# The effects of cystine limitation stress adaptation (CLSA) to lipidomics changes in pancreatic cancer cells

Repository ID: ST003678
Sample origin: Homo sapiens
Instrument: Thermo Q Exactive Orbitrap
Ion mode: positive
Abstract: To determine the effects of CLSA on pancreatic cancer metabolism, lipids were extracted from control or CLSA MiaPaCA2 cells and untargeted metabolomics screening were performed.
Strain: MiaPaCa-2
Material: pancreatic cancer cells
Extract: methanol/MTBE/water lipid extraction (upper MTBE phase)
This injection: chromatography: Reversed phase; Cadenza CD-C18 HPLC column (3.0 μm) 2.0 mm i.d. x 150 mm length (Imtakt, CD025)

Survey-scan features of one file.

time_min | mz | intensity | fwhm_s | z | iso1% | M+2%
22.73 | 363.2211 | 8.0e5 | 27 | - | - | -
22.73 | 364.2569 | 7.5e5 | 23 | - | - | -
22.73 | 370.2590 | 4.1e5 | 56 | - | - | -
22.79 | 318.2275 | 9.9e5 | 70 | - | - | -
22.79 | 732.5539 | 7.1e5 | 16 | - | - | -
22.79 | 758.5691 | 5.5e5 | 20 | - | - | -
22.84 | 313.2726 | 4.9e6 | 26 | 1 | 15 | -
22.84 | 591.4960 | 4.2e6 | 13 | 1 | 37 | -
22.84 | 551.5015 | 2.6e6 | 13 | 1 | 39 | -
22.84 | 756.5905 | 2.3e6 | 16 | 1 | 69 | -
22.84 | 808.6216 | 2.2e6 | 13 | 1 | 64 | -
22.84 | 825.6872 | 1.0e6 | 23 | - | - | -
22.84 | 508.3123 | 7.3e5 | 66 | - | - | -
22.84 | 478.3897 | 5.5e5 | 43 | - | - | -
22.84 | 414.2853 | 5.5e5 | 30 | - | - | -
22.84 | 794.6062 | 5.1e5 | 20 | - | - | -
22.89 | 776.6152 | 3.8e6 | 13 | 1 | 41 | -
22.89 | 828.6920 | 3.2e6 | 13 | - | - | -
22.89 | 434.2751 | 1.8e6 | 73 | - | - | -
22.89 | 874.6321 | 1.4e6 | 10 | - | - | -
22.89 | 607.4705 | 9.1e5 | 13 | - | - | -
22.89 | 449.2941 | 6.3e5 | 40 | - | - | -
22.89 | 534.3641 | 5.7e5 | 13 | - | - | -
22.89 | 350.1807 | 4.6e5 | 64 | - | - | -
22.89 | 328.2120 | 4.5e5 | 36 | - | - | -
22.89 | 241.2638 | 3.9e5 | 46 | - | - | -
22.95 | 780.5901 | 5.6e6 | 13 | 1 | 46 | -
22.95 | 798.6004 | 2.5e6 | 13 | - | - | -
22.95 | 824.6159 | 2.0e6 | 16 | 1 | 43 | -
22.95 | 796.6194 | 1.8e6 | 26 | 1 | 54 | -
22.95 | 761.6525 | 1.4e6 | 13 | - | - | -
22.95 | 488.3223 | 5.0e5 | 50 | - | - | -
22.95 | 462.2702 | 5.0e5 | 61 | - | - | -
22.95 | 386.2903 | 4.4e5 | 60 | - | - | -
22.95 | 156.1579 | 4.2e5 | 40 | - | - | -
22.95 | 506.2964 | 4.0e5 | 53 | - | - | -
22.95 | 361.2417 | 3.6e5 | 50 | - | - | -
23.01 | 796.6659 | 4.8e6 | 13 | 1 | 49 | 17
23.01 | 168.1384 | 5.7e5 | 66 | - | - | -
23.01 | 466.2652 | 4.4e5 | 23 | - | - | -
23.01 | 276.2171 | 4.4e5 | 26 | - | - | -
23.01 | 806.6187 | 4.1e5 | 26 | - | - | -
23.01 | 532.3486 | 3.7e5 | 60 | - | - | -
23.01 | 466.3012 | 3.6e5 | 27 | - | - | -
23.01 | 272.2219 | 3.4e5 | 40 | - | - | -
23.01 | 356.2797 | 3.4e5 | 36 | - | - | -
23.06 | 758.6054 | 4.0e6 | 17 | 1 | 54 | 10
23.06 | 892.6786 | 2.7e6 | 13 | 1 | 70 | 30
23.06 | 1192.8407 | 1.7e6 | 13 | 1 | 69 | -
23.06 | 346.2588 | 1.5e6 | 66 | - | - | -
23.06 | 288.2170 | 1.4e6 | 43 | - | - | -
23.06 | 622.5771 | 1.2e6 | 17 | - | - | -
23.06 | 918.6946 | 1.0e6 | 23 | 1 | 66 | -
23.06 | 450.3065 | 7.4e5 | 46 | - | - | -
23.06 | 386.2539 | 7.4e5 | 63 | - | - | -
23.06 | 1175.8150 | 7.3e5 | 10 | - | - | -
23.06 | 831.6953 | 7.2e5 | 17 | - | - | -
23.06 | 752.5568 | 6.4e5 | 13 | 1 | 68 | -
23.06 | 490.3017 | 6.4e5 | 60 | - | - | -
23.06 | 183.1017 | 5.6e5 | 78 | - | - | -
23.06 | 518.3330 | 5.2e5 | 33 | - | - | -
23.06 | 344.2069 | 4.3e5 | 33 | - | - | -
23.06 | 192.1748 | 4.0e5 | 64 | - | - | -
23.06 | 465.3772 | 3.8e5 | 13 | - | - | -
23.06 | 379.2521 | 3.6e5 | 43 | - | - | -
23.06 | 378.2853 | 3.6e5 | 30 | - | - | -
23.06 | 172.1696 | 3.5e5 | 70 | - | - | -
23.12 | 760.5849 | 4.5e6 | 23 | 1 | 52 | -
23.12 | 773.6536 | 3.8e6 | 13 | - | - | -
23.12 | 770.6039 | 3.1e6 | 17 | 1 | 39 | -
23.12 | 806.6744 | 1.4e6 | 13 | - | - | -
23.12 | 447.3150 | 5.9e5 | 33 | - | - | -
23.12 | 171.1574 | 5.6e5 | 20 | - | - | -
23.12 | 154.1420 | 4.0e5 | 23 | - | - | -
23.17 | 520.3486 | 9.7e5 | 70 | - | - | -
23.17 | 432.2597 | 6.8e5 | 56 | - | - | -
23.17 | 272.1856 | 5.6e5 | 13 | - | - | -
23.17 | 215.1280 | 5.5e5 | 62 | - | - | -
23.17 | 154.1591 | 4.9e5 | 33 | - | - | -
23.17 | 346.1863 | 4.3e5 | 33 | - | - | -
23.17 | 389.2729 | 3.9e5 | 27 | - | - | -
23.23 | 620.5979 | 3.0e6 | 13 | - | - | -
23.23 | 782.6058 | 2.8e6 | 17 | 1 | 50 | -
23.23 | 1156.7699 | 2.2e6 | 13 | - | - | -
23.23 | 721.7177 | 1.7e6 | 13 | 1 | 44 | -
23.23 | 808.6216 | 1.3e6 | 13 | - | - | -
23.23 | 675.6113 | 1.1e6 | 10 | - | - | -
23.23 | 858.6216 | 7.6e5 | 13 | 1 | 29 | -
23.23 | 506.3329 | 6.5e5 | 63 | - | - | -
23.23 | 458.3116 | 5.0e5 | 20 | - | - | -
23.23 | 320.1705 | 4.8e5 | 33 | - | - | -
23.23 | 448.3273 | 4.6e5 | 33 | - | - | -
23.23 | 190.1075 | 4.6e5 | 23 | - | - | -
23.28 | 747.7340 | 4.8e6 | 17 | 1 | 49 | -
23.28 | 826.6679 | 3.6e6 | 20 | 1 | 56 | 15
23.28 | 406.2802 | 2.4e6 | 73 | - | - | -
23.28 | 362.2537 | 2.4e6 | 73 | - | - | -
23.28 | 705.6879 | 1.7e6 | 17 | 1 | 53 | -
23.28 | 719.7030 | 1.4e6 | 17 | 1 | 42 | -
23.28 | 733.7187 | 1.3e6 | 20 | 1 | 59 | -
23.28 | 302.2327 | 8.9e5 | 49 | - | - | -
23.28 | 668.5949 | 8.0e5 | 13 | - | - | -
23.28 | 584.5615 | 6.9e5 | 13 | - | - | -
23.28 | 322.2225 | 6.5e5 | 50 | - | - | -
23.28 | 460.3270 | 6.3e5 | 46 | - | - | -
23.28 | 628.6031 | 5.5e5 | 20 | - | - | -
23.28 | 403.2888 | 5.0e5 | 17 | - | - | -
23.28 | 550.3590 | 4.5e5 | 63 | - | - | -
23.28 | 227.2119 | 4.4e5 | 81 | - | - | -
23.28 | 421.2630 | 4.2e5 | 20 | - | - | -
23.28 | 164.1435 | 4.0e5 | 23 | - | - | -
23.28 | 548.3434 | 3.6e5 | 36 | - | - | -
23.28 | 187.0967 | 3.5e5 | 36 | - | - | -
23.28 | 229.1435 | 3.4e5 | 23 | - | - | -
23.34 | 418.2800 | 3.7e6 | 73 | - | - | -
23.34 | 664.5876 | 3.3e6 | 13 | 1 | 45 | -
23.34 | 462.3063 | 2.8e6 | 72 | - | - | -
23.34 | 704.5590 | 2.7e6 | 13 | - | - | -
23.34 | 404.2644 | 2.6e6 | 69 | 1 | 23 | -
23.34 | 652.5876 | 2.4e6 | 13 | 1 | 42 | -
23.34 | 600.5563 | 2.1e6 | 17 | 1 | 37 | -
23.34 | 374.2538 | 2.1e6 | 70 | - | - | -
23.34 | 672.5928 | 1.7e6 | 13 | - | - | -
23.34 | 754.5723 | 1.6e6 | 13 | 1 | 34 | -
23.34 | 432.2958 | 1.6e6 | 73 | 1 | 33 | -
23.34 | 392.2645 | 1.6e6 | 46 | - | - | -
23.34 | 376.2694 | 1.5e6 | 46 | - | - | -
23.34 | 348.2381 | 1.4e6 | 69 | - | - | -
23.34 | 748.6803 | 1.4e6 | 27 | - | - | -
23.34 | 344.2432 | 1.2e6 | 73 | - | - | -
23.34 | 464.3226 | 1.2e6 | 46 | - | - | -
23.34 | 684.6503 | 1.1e6 | 17 | 1 | 69 | -
23.34 | 833.7106 | 9.3e5 | 17 | - | - | -
23.34 | 536.3436 | 9.0e5 | 72 | - | - | -
23.34 | 736.6811 | 8.9e5 | 10 | 1 | 70 | -
23.34 | 690.6034 | 7.4e5 | 17 | - | - | -
23.34 | 404.3011 | 7.4e5 | 17 | - | - | -
23.34 | 504.3535 | 6.9e5 | 33 | - | - | -
23.34 | 460.2908 | 6.5e5 | 70 | - | - | -
23.34 | 188.1282 | 6.3e5 | 36 | - | - | -
23.34 | 416.3007 | 6.1e5 | 13 | - | - | -
23.34 | 330.2640 | 5.4e5 | 40 | - | - | -
23.34 | 202.1802 | 5.3e5 | 20 | - | - | -
23.34 | 504.3174 | 5.2e5 | 20 | - | - | -
23.34 | 316.2483 | 5.1e5 | 66 | - | - | -
23.34 | 342.2276 | 4.6e5 | 63 | - | - | -
23.34 | 435.2789 | 4.4e5 | 33 | - | - | -
23.34 | 576.3749 | 4.3e5 | 30 | - | - | -
23.34 | 380.2645 | 4.1e5 | 33 | - | - | -
23.34 | 408.2596 | 4.0e5 | 60 | - | - | -
23.34 | 434.3117 | 3.7e5 | 23 | - | - | -
23.34 | 388.3058 | 3.4e5 | 36 | - | - | -
23.39 | 868.6788 | 3.6e6 | 30 | 1 | 64 | -
23.39 | 372.2746 | 6.7e5 | 50 | - | - | -
23.39 | 786.6363 | 6.6e5 | 20 | - | - | -
23.39 | 446.2753 | 6.6e5 | 20 | - | - | -
23.39 | 364.2694 | 6.4e5 | 20 | - | - | -
23.39 | 372.2382 | 6.2e5 | 66 | - | - | -
23.39 | 522.3278 | 5.7e5 | 40 | - | - | -
23.39 | 408.2959 | 5.7e5 | 40 | - | - | -
23.39 | 192.1383 | 5.6e5 | 23 | - | - | -
23.39 | 276.1807 | 5.4e5 | 63 | - | - | -
23.39 | 348.2746 | 5.0e5 | 43 | - | - | -
23.39 | 366.2490 | 4.4e5 | 13 | - | - | -
23.39 | 838.6293 | 4.3e5 | 13 | - | - | -
23.39 | 193.1436 | 3.7e5 | 62 | - | - | -
23.39 | 300.2172 | 3.5e5 | 72 | - | - | -
23.39 | 306.2275 | 3.5e5 | 17 | - | - | -
23.45 | 626.5720 | 4.9e6 | 20 | 1 | 49 | -
23.45 | 850.6321 | 3.8e6 | 13 | 1 | 58 | 21
23.45 | 994.7165 | 3.3e6 | 15 | 1 | 64 | -
23.45 | 690.6403 | 3.3e6 | 10 | - | - | -
23.45 | 1073.8552 | 2.6e6 | 13 | - | - | -
23.45 | 710.6660 | 1.8e6 | 13 | 1 | 55 | -
23.45 | 876.6475 | 9.4e5 | 13 | - | - | -
23.45 | 171.1016 | 5.8e5 | 10 | - | - | -
23.50 | 762.6372 | 2.1e6 | 16 | 1 | 49 | -
23.50 | 902.7002 | 2.1e6 | 16 | 1 | 57 | -
23.50 | 894.6944 | 1.3e6 | 39 | 1 | 51 | -
23.50 | 668.6196 | 6.4e5 | 15 | - | - | -
23.55 | 812.9523 | 9.6e5 | 10 | - | - | -
23.55 | 836.1669 | 4.9e5 | 12 | - | - | -
23.55 | 447.3473 | 3.8e5 | 115 | - | - | -
23.59 | 594.5824 | 3.3e6 | 12 | 1 | 47 | -
23.59 | 203.4195 | 1.5e6 | 12 | - | - | -
23.59 | 814.4325 | 1.2e6 | 12 | - | - | -
23.59 | 203.6705 | 4.9e5 | 10 | - | - | -
23.62 | 788.6512 | 3.5e6 | 19 | 1 | 40 | -
23.62 | 852.6831 | 2.3e6 | 16 | 1 | 57 | -
23.62 | 838.6681 | 1.7e6 | 12 | - | - | -
23.62 | 824.6751 | 1.6e6 | 9 | 2 | 116 | -
23.62 | 1108.7720 | 1.3e6 | 9 | 1 | 71 | -
23.62 | 1126.7999 | 9.5e5 | 9 | - | - | -
23.62 | 998.7499 | 7.5e5 | 16 | - | - | -
23.67 | 871.7363 | 6.1e5 | 12 | - | - | -
23.71 | 839.7006 | 5.6e6 | 19 | 1 | 53 | 15
23.71 | 174.1125 | 3.7e5 | 9 | - | - | -
23.76 | 600.5565 | 2.4e6 | 12 | - | - | -
23.76 | 808.6213 | 1.2e6 | 12 | - | - | -
23.76 | 276.1806 | 7.6e5 | 74 | - | - | -
23.76 | 430.2803 | 6.9e5 | 117 | - | - | -
23.76 | 172.1696 | 4.1e5 | 19 | - | - | -
23.76 | 187.0965 | 3.5e5 | 25 | - | - | -
23.82 | 824.6161 | 2.8e6 | 13 | - | - | -
23.82 | 826.6313 | 2.2e6 | 22 | 1 | 54 | 18
23.82 | 181.1700 | 8.1e5 | 25 | - | - | -
23.82 | 446.2751 | 5.7e5 | 17 | - | - | -
23.82 | 334.2589 | 4.8e5 | 19 | - | - | -
23.82 | 477.3255 | 3.8e5 | 17 | - | - | -
23.82 | 155.1067 | 3.6e5 | 62 | - | - | -
23.82 | 352.1968 | 3.5e5 | 52 | - | - | -
23.87 | 832.6634 | 5.1e6 | 13 | 1 | 59 | -
23.87 | 876.6843 | 2.6e6 | 13 | 1 | 73 | -
23.87 | 869.7556 | 2.6e6 | 13 | 1 | 68 | -
23.87 | 362.2536 | 2.5e6 | 175 | - | - | -
23.87 | 792.6717 | 2.3e6 | 13 | - | - | -
23.87 | 897.7861 | 1.8e6 | 13 | - | - | -
23.87 | 796.6664 | 6.0e5 | 19 | - | - | -
23.87 | 744.5907 | 5.8e5 | 17 | - | - | -
23.87 | 772.6215 | 5.3e5 | 23 | - | - | -
23.87 | 502.3381 | 5.0e5 | 72 | - | - | -
23.87 | 538.3590 | 4.4e5 | 81 | - | - | -
23.87 | 566.3538 | 4.2e5 | 17 | - | - | -
23.87 | 142.1591 | 4.0e5 | 27 | - | - | -
23.87 | 210.1700 | 3.8e5 | 20 | - | - | -
23.87 | 376.1966 | 3.5e5 | 52 | - | - | -
23.93 | 666.6397 | 9.6e5 | 17 | - | - | -
23.93 | 276.2170 | 4.9e5 | 22 | - | - | -
23.93 | 182.1541 | 4.7e5 | 46 | - | - | -
23.93 | 720.5910 | 4.7e5 | 36 | - | - | -
23.93 | 520.3127 | 3.9e5 | 27 | - | - | -
23.98 | 872.6375 | 4.3e6 | 13 | 1 | 65 | -
23.98 | 674.6082 | 3.6e6 | 13 | 1 | 50 | -
23.98 | 624.5925 | 1.9e6 | 17 | 1 | 49 | -
23.98 | 762.6369 | 1.5e6 | 20 | - | - | -
23.98 | 758.7025 | 1.5e6 | 13 | - | - | -
23.98 | 836.6991 | 1.1e6 | 13 | - | - | -
23.98 | 466.2651 | 5.2e5 | 36 | - | - | -
23.98 | 220.1180 | 4.0e5 | 30 | - | - | -
23.98 | 350.1810 | 3.9e5 | 68 | - | - | -
23.98 | 320.2434 | 3.6e5 | 23 | - | - | -
24.04 | 648.5926 | 2.3e6 | 10 | - | - | -
24.04 | 846.6735 | 2.2e6 | 13 | - | - | -
24.04 | 856.6789 | 2.2e6 | 13 | 1 | 38 | -
24.04 | 809.6520 | 2.2e6 | 13 | - | - | -
24.04 | 232.1544 | 1.1e6 | 210 | - | - | -
24.04 | 826.6680 | 8.5e5 | 23 | - | - | -
24.04 | 708.6854 | 7.6e5 | 20 | - | - | -
24.04 | 448.3273 | 6.1e5 | 30 | - | - | -
24.04 | 276.1444 | 5.0e5 | 27 | - | - | -
24.09 | 735.7339 | 2.7e6 | 13 | 1 | 48 | -
24.09 | 810.6386 | 2.5e6 | 17 | - | - | -
24.09 | 904.7159 | 2.0e6 | 13 | 1 | 46 | -
24.09 | 784.6219 | 1.7e6 | 13 | 1 | 57 | -
24.09 | 169.0860 | 1.5e6 | 321 | - | - | -
24.09 | 1282.8717 | 1.5e6 | 13 | - | - | -
24.09 | 721.7181 | 8.5e5 | 20 | - | - | -
24.09 | 336.2381 | 7.8e5 | 131 | - | - | -
24.09 | 660.6295 | 5.9e5 | 20 | - | - | -
24.09 | 211.1329 | 3.8e5 | 105 | - | - | -
24.09 | 347.2624 | 3.8e5 | 30 | - | - | -
24.15 | 640.6245 | 5.7e6 | 13 | 1 | 49 | -
24.15 | 680.7028 | 5.5e6 | 13 | 1 | 43 | -
24.15 | 581.5506 | 4.5e6 | 20 | 1 | 39 | -
24.15 | 654.6397 | 4.2e6 | 13 | 1 | 39 | -
24.15 | 668.6554 | 3.7e6 | 13 | 1 | 44 | -
24.15 | 666.6870 | 2.4e6 | 13 | - | - | -
24.15 | 603.5324 | 1.7e6 | 13 | - | - | -
24.15 | 653.6753 | 1.6e6 | 13 | - | - | -
24.15 | 746.6056 | 1.4e6 | 20 | 1 | 61 | -
24.15 | 463.3099 | 1.1e6 | 74 | - | - | -
24.15 | 830.6626 | 1.0e6 | 20 | 1 | 53 | -
24.15 | 563.5391 | 8.7e5 | 13 | - | - | -
24.15 | 626.6083 | 7.7e5 | 13 | - | - | -
24.15 | 171.1573 | 7.2e5 | 23 | - | - | -
24.15 | 328.2483 | 5.5e5 | 106 | - | - | -
24.15 | 227.2119 | 5.4e5 | 20 | - | - | -
24.15 | 188.2284 | 4.6e5 | 55 | - | - | -
24.15 | 181.1223 | 4.2e5 | 40 | - | - | -
24.15 | 394.2803 | 4.1e5 | 23 | - | - | -
24.15 | 478.3379 | 3.4e5 | 27 | - | - | -
24.20 | 666.6034 | 4.7e6 | 13 | 1 | 53 | 13
24.20 | 750.6972 | 2.3e6 | 17 | 1 | 56 | -
24.20 | 402.2851 | 2.1e6 | 218 | - | - | -
24.20 | 378.2487 | 1.8e6 | 116 | - | - | -
24.20 | 402.2489 | 9.5e5 | 74 | - | - | -
24.20 | 374.2902 | 7.4e5 | 120 | - | - | -
24.20 | 464.2859 | 7.3e5 | 147 | - | - | -
24.20 | 143.1544 | 6.8e5 | 35 | - | - | -
24.20 | 504.3171 | 6.1e5 | 72 | - | - | -
24.20 | 342.2276 | 6.0e5 | 20 | - | - | -
24.20 | 328.2121 | 5.5e5 | 23 | - | - | -
24.20 | 370.2589 | 5.2e5 | 83 | - | - | -
24.20 | 338.3418 | 4.4e5 | 55 | - | - | -
24.20 | 546.3641 | 3.5e5 | 71 | - | - | -
24.20 | 428.3010 | 3.4e5 | 119 | - | - | -
24.26 | 809.4910 | 5.2e6 | 13 | - | - | -
24.26 | 364.2329 | 2.1e6 | 116 | - | - | -
24.26 | 262.1649 | 1.4e6 | 269 | - | - | -
24.26 | 304.2119 | 1.1e6 | 116 | - | - | -
24.26 | 227.2482 | 9.2e5 | 55 | - | - | -
24.26 | 885.7871 | 8.6e5 | 10 | - | - | -
24.26 | 358.2225 | 8.5e5 | 27 | - | - | -
24.26 | 356.2432 | 6.7e5 | 112 | - | - | -
24.26 | 244.2272 | 6.6e5 | 20 | - | - | -
24.26 | 196.1698 | 6.3e5 | 30 | - | - | -
24.26 | 366.2489 | 5.8e5 | 23 | - | - | -
24.26 | 380.2649 | 5.4e5 | 23 | - | - | -
24.26 | 324.2016 | 4.8e5 | 36 | - | - | -
24.26 | 302.1600 | 4.2e5 | 46 | - | - | -
24.26 | 605.5485 | 4.2e5 | 20 | - | - | -
24.26 | 314.1962 | 3.9e5 | 100 | - | - | -
24.32 | 823.5069 | 5.0e6 | 13 | 1 | 42 | -
24.32 | 632.6345 | 3.4e6 | 13 | - | - | -
24.32 | 322.1861 | 3.0e6 | 40 | - | - | -
24.32 | 376.2330 | 2.5e6 | 113 | - | - | -
24.32 | 986.7508 | 2.4e6 | 13 | 1 | 61 | -
24.32 | 390.2487 | 2.2e6 | 112 | 1 | 30 | -
24.32 | 828.6830 | 2.1e6 | 13 | 1 | 81 | -
24.32 | 733.7547 | 1.9e6 | 13 | 1 | 46 | -
24.32 | 290.1598 | 1.8e6 | 166 | - | - | -
24.32 | 320.2068 | 1.8e6 | 96 | - | - | -
24.32 | 620.5308 | 1.6e6 | 13 | - | - | -
24.32 | 332.2068 | 1.6e6 | 99 | - | - | -
24.32 | 216.1960 | 1.3e6 | 20 | - | - | -
24.32 | 248.1493 | 1.2e6 | 238 | - | - | -
24.32 | 180.1384 | 1.1e6 | 59 | - | - | -
24.32 | 308.2068 | 1.0e6 | 45 | - | - | -
24.32 | 171.1492 | 1.0e6 | 272 | - | - | -
24.32 | 260.1493 | 9.8e5 | 218 | - | - | -
24.32 | 348.2018 | 9.4e5 | 74 | - | - | -
24.32 | 199.2170 | 8.6e5 | 49 | - | - | -
24.32 | 335.1896 | 8.0e5 | 27 | - | - | -
24.32 | 719.7388 | 7.8e5 | 16 | - | - | -
24.32 | 244.1545 | 7.7e5 | 46 | - | - | -
24.32 | 322.2225 | 7.6e5 | 113 | - | - | -
24.32 | 272.1494 | 6.7e5 | 30 | - | - | -
24.32 | 226.2279 | 6.1e5 | 30 | - | - | -
24.32 | 292.1756 | 6.1e5 | 105 | - | - | -
24.32 | 241.2640 | 5.9e5 | 26 | - | - | -
24.32 | 462.2701 | 5.3e5 | 74 | - | - | -
24.32 | 272.2222 | 5.1e5 | 26 | - | - | -
24.37 | 670.6348 | 5.6e6 | 13 | - | - | -
24.37 | 846.6221 | 5.3e6 | 16 | 1 | 50 | -
24.37 | 684.6505 | 4.8e6 | 16 | - | - | -
24.37 | 404.2644 | 2.6e6 | 116 | 1 | 27 | -
24.37 | 383.3308 | 2.3e6 | 13 | - | - | -
24.37 | 313.2730 | 2.0e6 | 13 | - | - | -
24.37 | 360.2380 | 1.9e6 | 217 | 1 | 33 | -
24.37 | 336.2017 | 1.7e6 | 40 | - | - | -
24.37 | 346.2224 | 1.6e6 | 156 | 1 | 24 | -
24.37 | 436.2545 | 1.5e6 | 30 | - | - | -
24.37 | 452.2494 | 1.4e6 | 23 | - | - | -
24.37 | 234.1336 | 1.3e6 | 231 | - | - | -
24.37 | 230.2115 | 1.1e6 | 33 | - | - | -
24.37 | 290.1963 | 9.7e5 | 136 | - | - | -
24.37 | 418.2437 | 8.1e5 | 40 | - | - | -
24.37 | 216.1596 | 7.2e5 | 55 | - | - | -
24.37 | 242.2843 | 7.0e5 | 33 | - | - | -
24.37 | 434.2388 | 6.6e5 | 33 | - | - | -
24.37 | 280.1757 | 6.2e5 | 16 | - | - | -
24.37 | 344.2070 | 6.2e5 | 42 | - | - | -
24.37 | 350.2175 | 5.8e5 | 59 | - | - | -
24.37 | 672.6417 | 5.5e5 | 25 | - | - | -
24.37 | 289.1648 | 5.5e5 | 26 | - | - | -
24.37 | 330.1912 | 3.6e5 | 107 | - | - | -
24.43 | 800.6526 | 3.0e6 | 16 | 1 | 42 | -
24.43 | 537.5237 | 2.8e6 | 13 | - | - | -
24.43 | 577.5170 | 1.9e6 | 13 | - | - | -
24.43 | 430.3168 | 9.3e5 | 41 | - | - | -
24.43 | 316.1757 | 7.7e5 | 62 | - | - | -
24.43 | 230.1753 | 7.7e5 | 23 | - | - | -
24.43 | 154.1420 | 5.1e5 | 71 | - | - | -
24.43 | 492.2809 | 4.9e5 | 83 | - | - | -
24.43 | 422.2386 | 4.8e5 | 53 | - | - | -
24.43 | 510.2916 | 4.8e5 | 23 | - | - | -
24.43 | 384.2747 | 4.4e5 | 52 | - | - | -
24.48 | 682.6354 | 3.7e6 | 16 | 1 | 56 | -
24.48 | 710.6662 | 3.5e6 | 16 | 1 | 48 | -
24.48 | 696.6506 | 3.4e6 | 13 | 1 | 51 | -
24.48 | 814.6327 | 2.4e6 | 13 | - | - | -
24.48 | 376.2694 | 1.7e6 | 134 | - | - | -
24.48 | 608.5979 | 1.5e6 | 13 | - | - | -
24.48 | 334.2224 | 1.4e6 | 118 | - | - | -
24.48 | 450.2700 | 8.8e5 | 106 | - | - | -
24.48 | 184.2061 | 6.8e5 | 33 | - | - | -
24.48 | 394.2439 | 5.8e5 | 35 | - | - | -
24.48 | 389.2729 | 5.5e5 | 49 | - | - | -
24.48 | 534.3640 | 4.9e5 | 52 | - | - | -
24.48 | 255.1592 | 4.8e5 | 16 | - | - | -
24.48 | 171.1016 | 4.7e5 | 53 | - | - | -
24.48 | 849.6861 | 4.4e5 | 22 | - | - | -
24.53 | 645.5431 | 1.8e6 | 13 | 1 | 38 | -
24.53 | 460.3273 | 6.9e5 | 165 | - | - | -
24.53 | 448.3272 | 6.6e5 | 60 | - | - | -
24.53 | 306.2277 | 4.3e5 | 19 | - | - | -
24.53 | 276.2171 | 4.3e5 | 29 | - | - | -
24.53 | 438.2701 | 3.9e5 | 68 | - | - | -
24.53 | 516.3537 | 3.5e5 | 70 | - | - | -
24.59 | 350.2537 | 1.6e6 | 168 | 1 | 35 | -
